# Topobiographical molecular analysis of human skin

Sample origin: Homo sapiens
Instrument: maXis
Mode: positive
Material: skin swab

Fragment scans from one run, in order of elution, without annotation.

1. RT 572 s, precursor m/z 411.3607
over 50% | 411.360
15 to 50% | 177.090, 201.109, 409.342
4 to 15% | 95.084, 105.033, 123.115, 157.109, 178.090, 183.106, 219.210, 229.183, 243.942, 251.047, 252.050, 273.167, 409.194, 409.271

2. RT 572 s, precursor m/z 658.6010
over 50% | 309.277, 310.281
15 to 50% | 658.601
4 to 15% | 131.089, 163.109, 173.120, 195.123, 255.237, 317.172, 345.234, 363.252, 375.213, 403.246, 460.372, 621.511, 641.571, 655.448, 655.497

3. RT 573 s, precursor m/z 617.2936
over 50% | 617.293
15 to 50% | 309.276
4 to 15% | 111.045, 151.112, 177.084, 178.091, 201.112, 365.140, 411.358, 581.475, 601.314, 615.459
up to 4% | 117.089, 121.101, 171.104, 205.119, 275.893, 415.348

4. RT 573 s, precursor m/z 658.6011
over 50% | 309.277
15 to 50% | 310.278, 459.373, 656.489, 658.598
4 to 15% | 115.111, 251.183, 271.253, 299.301, 317.172, 337.103, 363.249, 365.129, 403.243, 641.576, 642.570, 655.527, 656.447

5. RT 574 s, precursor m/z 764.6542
over 50% | 283.263, 284.265, 764.653
15 to 50% | 125.094, 233.176, 307.261, 308.261, 323.289, 760.595, 762.635
4 to 15% | 141.110, 273.198, 285.268, 427.270, 463.297, 727.601, 761.608, 762.571

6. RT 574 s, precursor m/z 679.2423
over 50% | 337.103, 365.134
15 to 50% | 366.137
4 to 15% | 283.262, 338.108, 676.497, 676.604, 677.500
up to 4% | 159.137, 173.154, 284.263, 339.109, 345.235, 363.257, 675.484, 675.527, 677.548, 677.606

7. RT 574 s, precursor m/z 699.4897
over 50% | 696.008, 696.509, 697.011
15 to 50% | 309.277, 697.513, 699.486
4 to 15% | 173.152, 185.132, 688.001, 695.547
up to 4% | 117.088, 231.195, 272.193, 301.211, 447.294, 695.510, 696.432, 696.819

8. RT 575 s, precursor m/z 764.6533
over 50% | 283.263, 764.655
15 to 50% | 307.262, 762.640
4 to 15% | 123.117, 149.132, 175.130, 193.124, 219.138, 284.263, 291.216, 309.278, 323.292, 382.751, 487.329, 761.588, 761.639, 762.068

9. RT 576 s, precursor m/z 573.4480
over 50% | 573.450
4 to 15% | 122.100, 148.085, 151.075, 163.071, 173.094, 192.944, 232.073, 239.168, 240.242, 261.140, 285.267, 333.954, 342.764, 365.133, 381.359, 553.426, 570.406

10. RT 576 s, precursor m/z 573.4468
over 50% | 573.448
4 to 15% | 90.973, 101.059, 151.073, 153.088, 184.133, 261.143, 261.220, 263.113, 277.176, 283.258, 284.261, 291.262, 337.110, 339.294, 542.526, 555.472, 571.480

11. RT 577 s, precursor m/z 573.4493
over 50% | 573.448
4 to 15% | 108.056, 112.085, 133.095, 189.177, 195.138, 234.980, 257.184, 259.203, 262.146, 283.269, 309.277, 345.741, 365.134, 401.207, 570.447, 571.407, 571.438

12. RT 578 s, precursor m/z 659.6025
over 50% | 309.277
15 to 50% | 310.283, 311.284, 657.480, 659.603
4 to 15% | 133.084, 195.124, 283.256, 317.159, 337.106, 345.199, 361.233, 365.134, 366.142, 401.233, 641.572, 656.447, 656.482

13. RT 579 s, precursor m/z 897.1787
over 50% | 897.180
15 to 50% | 117.090, 173.154, 231.195, 585.454, 893.233, 894.674, 895.635
4 to 15% | 115.109, 118.093, 224.164, 226.946, 233.169, 295.095, 531.158, 676.479, 894.165, 895.165

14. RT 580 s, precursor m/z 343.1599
over 50% | 163.073
15 to 50% | 105.032, 164.074
4 to 15% | 105.072, 107.965, 129.050, 151.107, 233.152, 290.188, 291.198, 297.179, 309.194, 311.217, 325.244, 327.079, 341.268

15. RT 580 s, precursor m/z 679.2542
over 50% | 337.102, 365.134
15 to 50% | 283.260, 366.135
4 to 15% | 262.194, 284.265, 308.251, 338.105, 343.239, 365.241, 367.146, 377.231, 664.469, 675.523, 676.601, 677.500, 677.594, 677.631

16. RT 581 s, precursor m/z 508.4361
over 50% | 179.106
15 to 50% | 111.043, 161.095
4 to 15% | 105.066, 108.085, 112.047, 121.074, 121.101, 131.048, 133.100, 135.116, 153.088, 162.105, 177.130, 180.111, 202.117, 337.101, 365.125

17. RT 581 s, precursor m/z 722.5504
over 50% | 283.260, 720.630, 722.552
15 to 50% | 115.110, 117.091, 284.266, 307.258, 337.105, 381.107, 714.029, 719.533, 719.626, 719.993, 720.211, 720.553
4 to 15% | 173.155, 261.146, 714.536

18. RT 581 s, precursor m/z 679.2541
over 50% | 337.103, 365.134
15 to 50% | 283.262, 338.106, 366.136
4 to 15% | 117.088, 263.242, 267.156, 284.269, 363.253, 367.135, 387.249, 675.448, 676.526, 676.602, 677.494, 677.610
up to 4% | 659.578

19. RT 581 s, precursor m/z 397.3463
over 50% | 397.344
15 to 50% | 395.369
4 to 15% | 105.029, 105.078, 108.091, 118.074, 131.084, 133.090, 141.066, 143.085, 145.098, 147.111, 177.088, 199.070, 201.126, 287.272, 333.006, 354.247

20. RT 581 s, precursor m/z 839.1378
over 50% | 839.135
15 to 50% | 117.089, 173.153, 175.130, 227.196, 231.191, 297.093, 309.273, 680.623, 835.634, 835.707, 836.662, 836.725, 837.560
4 to 15% | 233.176, 279.083, 311.281, 662.605

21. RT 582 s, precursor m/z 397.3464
over 50% | 397.346
4 to 15% | 95.048, 142.079, 149.139, 177.086, 195.123, 241.194, 253.201, 395.270, 395.363
up to 4% | 117.072, 119.086, 123.943, 141.114, 174.134, 273.169, 275.269, 395.236

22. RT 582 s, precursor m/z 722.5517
over 50% | 283.260, 722.551
15 to 50% | 173.152, 720.633
4 to 15% | 115.109, 175.130, 195.118, 201.112, 284.266, 308.262, 365.144, 381.108, 599.283, 716.510, 718.615, 719.501, 719.882, 720.537

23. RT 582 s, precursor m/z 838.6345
over 50% | 838.634
15 to 50% | 173.152, 227.196, 309.280, 365.135, 662.599, 680.613, 835.713, 836.625
4 to 15% | 115.109, 175.130, 278.244, 279.087, 310.282, 499.344, 834.684, 835.572, 835.626

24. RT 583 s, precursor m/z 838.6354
over 50% | 838.635
15 to 50% | 115.110, 117.090, 173.150, 309.276, 834.704, 835.623, 835.703
4 to 15% | 175.133, 227.198, 231.195, 279.086, 291.211, 310.278, 680.616, 821.579, 836.718, 837.118

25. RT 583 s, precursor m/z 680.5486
over 50% | 337.102, 365.134
15 to 50% | 361.239, 366.137
4 to 15% | 149.098, 214.157, 283.264, 284.268, 338.107, 343.227, 363.249, 367.143, 379.243, 678.517, 680.551
up to 4% | 233.173, 377.222, 677.487

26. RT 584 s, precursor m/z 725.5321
over 50% | 722.551, 723.052, 723.554, 725.530
4 to 15% | 115.110, 117.091, 173.152, 175.131, 231.195, 233.175, 283.259, 291.211, 337.103, 365.135, 714.038, 716.515, 722.320
up to 4% | 159.137

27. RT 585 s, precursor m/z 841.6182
over 50% | 838.633, 839.135, 839.640, 841.618
15 to 50% | 115.110, 173.150, 227.198, 279.083, 297.094
4 to 15% | 117.088, 231.195, 233.174, 269.727, 429.260, 786.582, 830.126, 838.372, 838.729

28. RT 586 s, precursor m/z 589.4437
over 50% | 283.263
15 to 50% | 284.264, 589.441
4 to 15% | 106.066, 184.149, 184.892, 199.169, 201.163, 215.139, 250.812, 279.116, 307.270, 366.131, 389.313, 395.291, 571.528, 586.425, 587.465

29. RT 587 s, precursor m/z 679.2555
over 50% | 365.135
15 to 50% | 337.102, 366.138
4 to 15% | 267.155, 283.263, 335.174, 338.108, 361.236, 362.242, 367.144, 379.248, 664.447, 675.530, 676.502, 676.608, 677.615
up to 4% | 133.099, 297.169

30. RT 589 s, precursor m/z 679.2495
over 50% | 365.134
15 to 50% | 337.104, 338.110, 366.139
4 to 15% | 211.133, 283.263, 297.163, 361.240, 367.139, 379.251, 380.248, 676.597, 677.617
up to 4% | 135.082, 135.112, 151.111, 233.149, 251.184
